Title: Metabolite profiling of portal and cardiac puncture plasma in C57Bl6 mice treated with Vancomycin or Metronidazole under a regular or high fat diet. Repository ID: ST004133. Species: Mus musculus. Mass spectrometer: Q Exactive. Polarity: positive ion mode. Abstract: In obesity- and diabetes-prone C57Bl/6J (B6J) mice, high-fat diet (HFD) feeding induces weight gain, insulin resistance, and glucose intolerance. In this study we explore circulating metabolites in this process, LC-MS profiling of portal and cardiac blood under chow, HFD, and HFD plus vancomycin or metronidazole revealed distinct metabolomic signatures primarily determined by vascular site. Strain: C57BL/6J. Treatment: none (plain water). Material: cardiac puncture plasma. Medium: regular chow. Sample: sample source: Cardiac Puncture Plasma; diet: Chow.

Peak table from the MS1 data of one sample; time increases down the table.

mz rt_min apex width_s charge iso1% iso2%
534.313 8.26 2.9e5 3 1 24 -
382.117 8.27 7.3e5 2 1 22 -
217.128 8.27 7.0e5 3 1 10 -
186.111 8.27 5.0e5 3 1 11 -
116.067 8.27 3.5e5 1 - - -
90.054 8.27 8.0e5 15 - - -
276.178 8.27 3.1e5 2 1 17 -
449.128 8.27 2.4e5 3 1 30 -
413.320 8.27 2.0e5 3 - - -
180.571 8.27 1.9e5 3 2 26 -
172.058 8.28 1.1e6 3 2 19 -
398.090 8.28 8.9e5 3 1 23 11
186.057 8.28 8.8e5 3 1 7 5
220.018 8.28 5.6e5 6 1 12 36
518.816 8.28 3.8e5 6 1 16 -
440.136 8.28 2.0e5 6 - - -
191.101 8.29 2.2e5 4 - - -
174.148 8.30 2.4e5 4 - - -
104.102 8.30 1.8e6 4 - - -
207.205 8.33 6.6e5 2 1 7 -
243.182 8.33 9.2e5 3 1 8 30
293.205 8.33 1.8e5 3 - - -
190.106 8.34 4.9e5 6 - - -
199.156 8.34 3.4e5 5 2 13 -
90.976 8.35 2.3e5 10 - - -
132.076 8.36 2.6e6 1 - - -
365.114 8.36 1.3e6 4 1 20 5
144.981 8.36 4.7e5 31 - - -
145.169 8.36 2.0e5 8 - - -
540.327 8.38 1.1e6 6 - - -
385.289 8.38 5.1e5 4 - - -
173.077 8.38 2.5e5 5 - - -
136.047 8.40 2.1e6 1 - - -
357.294 8.40 5.5e5 3 - - -
379.173 8.40 1.5e6 4 1 20 4
175.107 8.40 2.6e5 6 - - -
540.829 8.40 6.2e5 7 2 35 -
276.142 8.40 2.7e5 4 - - -
111.020 8.41 3.3e5 4 - - -
132.100 8.41 3.0e5 3 - - -
161.129 8.41 1.7e5 3 - - -
376.214 8.42 1.8e5 4 - - -
307.108 8.43 4.3e5 5 - - -
152.021 8.43 3.2e5 8 - - -
297.142 8.43 2.9e5 5 - - -
403.140 8.43 2.1e5 2 - - -
140.995 8.43 8.7e5 13 - - -
375.713 8.43 5.2e5 4 - - -
202.074 8.43 4.7e5 3 - - -
145.954 8.43 4.4e5 12 - - -
163.122 8.43 4.3e5 5 - - -
286.129 8.44 1.2e6 5 1 9 -
525.282 8.44 5.7e5 4 1 26 -
417.199 8.44 5.7e5 4 - - -
172.030 8.44 4.2e5 8 - - -
496.336 8.44 2.8e5 14 1 52 -
72.055 8.44 2.4e5 2 - - -
192.013 8.44 1.9e5 3 - - -
547.264 8.44 1.1e6 4 1 22 -
139.987 8.44 6.5e5 14 - - -
235.995 8.44 3.3e5 3 - - -
348.151 8.44 1.9e5 4 - - -
341.045 8.44 1.8e5 2 - - -
234.000 8.45 6.7e5 4 - - -
301.100 8.45 3.6e5 4 - - -
275.026 8.45 2.5e5 5 - - -
162.075 8.45 2.2e5 23 - - -
160.107 8.45 1.9e5 3 - - -
581.200 8.45 1.9e5 2 - - -
155.061 8.45 1.1e6 5 - - -
264.141 8.45 4.6e5 4 - - -
438.176 8.45 3.8e5 4 - - -
172.058 8.45 3.8e5 5 - - -
286.123 8.45 2.3e5 5 - - -
394.212 8.45 1.8e5 3 - - -
432.168 8.45 3.0e5 4 - - -
171.035 8.45 2.7e5 5 - - -
87.078 8.45 2.2e5 4 - - -
678.330 8.46 9.2e5 4 1 30 -
176.040 8.46 7.0e5 5 - - -
518.816 8.46 1.8e5 1 - - -
185.988 8.46 3.1e5 13 - - -
155.055 8.46 2.5e5 6 - - -
123.080 8.46 2.5e5 29 - - -
114.066 8.47 1.0e6 6 - - -
180.571 8.47 7.3e5 4 2 24 -
188.977 8.47 2.9e5 12 - - -
163.964 8.47 2.2e5 8 - - -
205.081 8.47 5.9e5 4 - - -
141.983 8.47 3.0e5 14 - - -
202.995 8.47 1.7e5 4 - - -
143.958 8.48 7.7e5 13 - - -
145.169 8.48 2.2e5 19 - - -
362.130 8.48 2.0e5 3 - - -
102.127 8.48 2.7e6 4 - - -
347.147 8.48 6.1e5 6 - - -
257.703 8.48 2.6e5 3 - - -
190.118 8.49 4.9e5 4 - - -
196.153 8.49 1.9e5 13 - - -
186.980 8.49 1.8e6 14 - - -
491.204 8.49 5.5e5 4 1 23 -
161.969 8.49 3.2e5 13 - - -
142.990 8.49 3.1e5 16 - - -
131.533 8.49 3.1e5 12 - - -
513.186 8.49 2.5e5 3 - - -
257.201 8.50 7.5e5 4 1 5 -
385.289 8.50 2.6e5 4 - - -
518.315 8.50 1.8e5 4 - - -
189.122 8.50 1.4e6 4 - - -
102.127 8.51 2.7e6 2 - - -
220.065 8.51 2.2e5 4 - - -
583.400 8.51 1.8e5 3 1 32 -
113.070 8.51 2.1e5 4 - - -
428.331 8.51 1.9e5 4 - - -
329.152 8.51 1.9e5 2 - - -
198.084 8.52 2.4e6 4 1 7 -
562.339 8.52 1.4e6 8 - - -
214.058 8.52 3.7e5 3 1 9 10
181.987 8.52 2.9e5 12 - - -
177.099 8.52 2.4e5 3 - - -
292.705 8.52 2.1e5 5 2 28 -
100.075 8.52 1.9e5 14 - - -
132.101 8.52 2.7e5 6 - - -
292.203 8.53 6.8e5 5 1 9 -
146.080 8.53 4.6e5 4 - - -
562.841 8.54 7.4e5 7 2 43 -
241.057 8.54 4.4e5 4 1 14 -
245.074 8.54 3.3e5 16 - - -
257.030 8.54 2.8e5 3 1 17 10
226.011 8.54 6.9e5 14 1 9 42
151.096 8.54 4.4e5 32 1 10 3
197.089 8.54 3.3e5 3 - - -
173.077 8.54 3.1e5 14 - - -
173.200 8.54 2.9e5 51 - - -
170.078 8.54 1.8e5 5 - - -
153.570 8.55 1.7e5 1 - - -
409.112 8.55 2.6e5 13 - - -
387.305 8.55 2.1e5 4 1 19 -
102.127 8.58 2.5e6 3 - - -
118.086 8.58 2.5e6 4 1 6 -
343.085 8.58 1.3e6 3 1 16 9
327.111 8.58 1.1e6 3 - - -
288.103 8.58 3.6e5 3 1 20 -
194.095 8.59 1.9e5 3 - - -
148.096 8.59 3.6e5 7 1 9 -
154.067 8.59 3.4e5 4 2 18 -
144.555 8.59 2.3e5 2 - - -
328.115 8.59 1.8e5 3 - - -
132.101 8.60 3.2e5 11 - - -
198.086 8.61 4.1e5 3 - - -
128.018 8.62 8.1e5 1 - - -
160.096 8.62 4.3e5 3 1 9 -
216.062 8.63 9.5e5 3 1 5 -
277.071 8.63 8.6e5 3 1 12 5
293.045 8.63 5.1e5 3 1 10 10
169.045 8.63 1.6e6 1 - - -
255.089 8.64 2.6e6 4 1 10 4
221.168 8.64 1.6e6 4 2 24 -
112.006 8.64 4.0e5 1 - - -
262.126 8.64 3.2e5 4 1 14 -
102.127 8.64 2.6e6 4 - - -
245.159 8.65 3.0e5 5 1 12 -
253.182 8.65 2.9e5 4 - - -
94.045 8.67 1.9e6 1 - - -
584.352 8.67 1.4e6 9 2 58 -
256.211 8.67 6.4e5 4 1 16 -
177.995 8.67 2.3e5 6 - - -
155.029 8.67 1.9e5 4 - - -
111.009 8.68 1.2e6 6 1 7 -
223.987 8.68 8.4e5 4 - - -
585.355 8.68 3.7e5 8 2 36 -
268.958 8.68 3.4e5 5 1 28 25
224.988 8.68 2.7e5 1 - - -
225.985 8.68 2.3e5 2 - - -
129.019 8.68 1.2e6 3 - - -
123.040 8.68 4.6e5 5 1 12 15
291.974 8.68 4.4e5 5 1 30 30
284.206 8.68 4.2e5 5 2 26 -
82.537 8.69 7.4e5 5 - - -
170.045 8.69 5.4e5 7 - - -
241.998 8.69 2.3e6 4 1 26 27
171.042 8.69 7.1e5 5 - - -
193.061 8.69 3.1e5 4 - - -
152.032 8.69 2.9e5 5 - - -
355.977 8.69 2.4e5 3 - - -
91.542 8.69 2.1e5 3 - - -
146.029 8.70 6.1e5 6 1 16 20
114.558 8.70 5.0e5 4 - - -
82.013 8.70 4.1e5 6 1 13 -
94.546 8.70 2.9e5 4 - - -
152.038 8.71 2.1e6 6 - - -
244.211 8.71 1.8e6 4 1 14 -
276.117 8.71 1.1e6 4 - - -
94.545 8.71 5.0e5 4 - - -
95.043 8.71 4.8e5 4 - - -
103.050 8.71 1.8e5 2 - - -
130.086 8.71 1.3e6 5 1 6 -
308.071 8.71 3.6e5 3 - - -
102.090 8.71 2.5e5 4 - - -
160.132 8.72 8.3e5 5 - - -
562.840 8.72 2.3e5 6 - - -
151.029 8.72 3.5e5 5 - - -
167.031 8.72 3.0e5 3 - - -
205.119 8.72 1.8e6 2 - - -
85.028 8.72 1.2e6 2 1 7 -
126.054 8.72 2.7e5 5 - - -
146.979 8.73 3.6e5 10 - - -
226.103 8.73 1.3e6 4 - - -
145.049 8.73 8.6e5 4 - - -
407.235 8.74 3.1e5 3 - - -
167.153 8.74 2.0e5 2 - - -
144.101 8.74 1.8e5 3 - - -
118.064 8.74 3.0e5 33 - - -
242.077 8.74 2.1e5 3 - - -
562.339 8.75 5.6e5 2 - - -
152.032 8.75 1.8e5 4 - - -
282.098 8.75 2.1e5 2 - - -
293.188 8.75 1.9e5 2 - - -
229.047 8.76 2.0e5 4 - - -
114.066 8.76 2.5e5 7 - - -
100.075 8.76 2.0e5 7 - - -
129.065 8.76 5.1e5 5 - - -
272.206 8.76 3.5e5 3 - - -
248.147 8.77 1.9e6 3 1 14 -
125.985 8.77 1.1e6 1 - - -
205.119 8.77 7.5e5 1 - - -
365.158 8.77 4.1e5 3 1 20 -
606.365 8.77 1.5e6 8 - - -
262.163 8.77 1.5e6 3 - - -
188.034 8.77 2.4e5 4 - - -
226.010 8.77 1.9e5 6 - - -
100.111 8.78 2.0e5 8 - - -
606.867 8.79 9.3e5 7 2 38 -
147.075 8.79 2.3e5 9 - - -
263.166 8.79 2.2e5 3 - - -
168.048 8.79 2.0e5 5 - - -
163.132 8.80 8.1e5 143 - - -
143.996 8.80 8.1e5 2 - - -
217.103 8.80 1.8e5 7 - - -
239.147 8.81 2.7e5 27 - - -
132.137 8.82 3.8e5 4 1 10 -
143.996 8.83 2.0e6 2 - - -
104.106 8.83 5.5e5 12 - - -
245.074 8.83 3.0e5 8 - - -
196.153 8.84 2.1e5 8 - - -
280.991 8.84 2.1e5 7 1 22 -
584.352 8.85 5.2e5 6 - - -
221.168 8.85 3.1e5 3 - - -
173.091 8.85 1.7e5 4 - - -
90.525 8.86 3.6e5 4 - - -
102.033 8.87 9.3e5 8 - - -
171.184 8.87 5.9e5 44 - - -
122.546 8.88 8.2e5 7 - - -
171.004 8.88 3.6e5 12 - - -
193.973 8.88 5.6e5 13 - - -
629.380 8.88 4.0e5 8 - - -
140.999 8.88 3.9e5 60 - - -
584.853 8.88 2.9e5 4 - - -
111.540 8.88 2.0e5 1 - - -
126.989 8.89 6.8e5 9 - - -
273.953 8.89 4.9e5 8 - - -
232.926 8.89 4.1e5 5 - - -
170.957 8.89 3.4e5 7 - - -
628.377 8.89 1.5e6 10 - - -
200.067 8.89 8.7e5 4 - - -
255.942 8.89 8.5e5 5 - - -
214.916 8.89 4.0e5 6 - - -
145.169 8.89 2.9e5 9 - - -
257.975 8.89 2.9e5 2 - - -
128.070 8.89 2.7e5 2 - - -
323.215 8.90 2.6e6 3 1 19 -
345.197 8.90 1.2e6 2 1 19 -
103.038 8.90 2.5e5 2 - - -
152.946 8.90 7.0e5 13 - - -
506.302 8.90 3.8e5 2 - - -
125.020 8.90 3.0e5 4 - - -
640.423 8.90 1.8e5 2 - - -
296.968 8.91 3.1e5 5 - - -
185.022 8.91 1.4e6 13 - - -
248.147 8.91 1.2e6 6 - - -
129.978 8.91 4.6e5 11 - - -
99.531 8.92 3.6e5 10 - - -
75.099 8.92 6.2e5 37 - - -
160.104 8.92 2.8e5 4 - - -
162.121 8.93 1.8e6 4 - - -
628.879 8.93 1.0e6 9 - - -
160.133 8.93 1.7e5 2 - - -
141.065 8.94 7.5e5 5 - - -
176.127 8.94 6.2e5 7 - - -
240.179 8.94 2.6e5 9 - - -
84.959 8.95 2.5e6 2 - - -
111.038 8.95 1.2e6 9 - - -
243.683 8.96 2.9e5 3 - - -
139.057 8.96 2.0e6 1 - - -
208.038 8.97 9.9e5 14 - - -
176.163 8.97 2.0e6 4 1 11 -
243.181 8.97 7.7e5 4 - - -
142.025 8.97 1.9e5 9 - - -
102.127 8.97 2.7e6 2 - - -
217.103 8.97 1.8e5 6 - - -
118.085 8.98 2.5e6 2 - - -
173.077 8.98 3.7e5 9 - - -
309.135 8.98 1.8e5 5 1 14 -
139.122 8.99 2.5e5 7 - - -
341.288 8.99 4.6e5 4 1 24 -
176.010 8.99 4.2e5 3 1 6 -
160.036 9.00 6.6e5 3 1 8 -
102.033 9.00 4.7e5 4 - - -
606.365 9.00 3.9e5 8 - - -
245.074 9.00 2.8e5 9 1 8 -
102.127 9.01 2.5e6 3 - - -
102.127 9.03 2.6e6 2 - - -
650.892 9.03 8.9e5 6 - - -
260.159 9.05 2.1e5 2 - - -
99.531 9.05 2.1e5 1 - - -
156.041 9.05 1.7e6 7 - - -
650.390 9.05 1.2e6 9 1 33 -
273.119 9.08 9.3e5 4 - - -
491.302 9.08 3.1e5 3 - - -
628.879 9.09 3.2e5 10 - - -
258.142 9.09 2.7e5 4 - - -
103.130 9.09 2.5e5 10 - - -
374.223 9.09 3.2e5 2 - - -
202.037 9.09 2.2e5 3 - - -
294.211 9.09 5.1e5 3 - - -
140.999 9.09 4.1e5 41 - - -
90.525 9.09 2.3e5 2 - - -
126.054 9.10 2.2e5 154 - - -
118.082 9.11 2.4e6 2 - - -
276.201 9.12 1.7e6 4 1 14 -
102.054 9.12 1.8e5 26 - - -
144.981 9.15 3.0e5 16 - - -
100.075 9.15 2.2e5 30 - - -
159.123 9.15 1.2e6 4 1 8 -
672.403 9.15 1.0e6 9 2 69 -
141.113 9.16 2.9e5 4 - - -
102.127 9.16 2.5e6 5 - - -
161.139 9.16 1.5e6 1 - - -
208.038 9.17 4.9e5 10 1 9 -
278.216 9.17 4.5e5 5 1 11 -
157.169 9.19 1.4e6 4 1 11 -
229.117 9.20 3.5e5 6 - - -
243.181 9.20 2.8e5 4 2 27 -
174.134 9.24 5.7e5 4 - - -
160.036 9.24 1.7e5 3 - - -
298.081 9.25 6.1e5 5 - - -
241.029 9.26 9.0e5 6 1 7 10
84.959 9.26 6.0e5 8 - - -
217.153 9.26 1.8e5 4 - - -
102.127 9.27 2.3e6 4 - - -
143.996 9.27 7.8e5 5 - - -
140.606 9.27 7.5e5 4 - - -
95.060 9.27 3.2e5 4 - - -
650.892 9.27 3.0e5 8 - - -
140.603 9.27 2.1e5 3 - - -
110.581 9.27 2.0e5 3 - - -
450.210 9.28 1.6e6 3 1 22 4
694.415 9.28 8.0e5 8 2 75 -
279.202 9.28 5.2e5 4 - - -
349.228 9.29 2.2e6 3 1 12 -
468.956 9.29 3.1e5 7 - - -
306.211 9.29 2.0e5 5 1 12 -
259.069 9.29 1.7e5 4 - - -
197.100 9.30 1.3e6 4 1 7 -
176.115 9.30 1.1e6 5 1 8 -
130.097 9.30 4.6e5 5 - - -
371.210 9.30 4.4e5 3 - - -
177.122 9.31 2.8e5 5 - - -
158.091 9.31 2.3e5 5 - - -
132.101 9.31 1.8e6 4 1 7 -
287.140 9.31 5.2e5 3 - - -
145.104 9.32 2.5e6 4 1 5 -
102.127 9.32 2.4e6 7 - - -
189.133 9.32 3.9e5 5 1 11 -
175.124 9.32 3.1e5 6 - - -
166.083 9.32 2.9e5 5 - - -
469.291 9.32 2.0e5 7 - - -
695.418 9.33 2.4e5 9 - - -
332.226 9.34 2.9e5 4 1 15 -
322.152 9.36 2.6e5 5 1 14 -
162.111 9.36 2.5e6 5 - - -
110.071 9.36 6.8e5 4 - - -
157.073 9.36 2.4e5 6 1 7 -
240.027 9.36 1.9e5 7 - - -
111.055 9.36 1.8e5 7 - - -
367.123 9.36 4.9e5 4 1 17 9
75.099 9.36 4.4e5 7 - - -
148.042 9.39 2.1e6 4 1 6 5
110.071 9.39 7.4e5 3 - - -
115.086 9.39 5.1e5 1 - - -
672.403 9.39 3.7e5 11 1 29 -
178.058 9.40 1.7e6 7 1 7 -
245.074 9.40 2.8e5 179 - - -
70.065 9.40 1.7e5 2 - - -
483.631 9.41 3.9e5 9 1 14 -
135.101 9.41 2.9e5 263 1 10 -
672.905 9.42 2.3e5 12 - - -
89.107 9.42 6.5e5 1 - - -
716.428 9.42 4.6e5 9 2 74 -
70.065 9.42 2.4e5 3 - - -
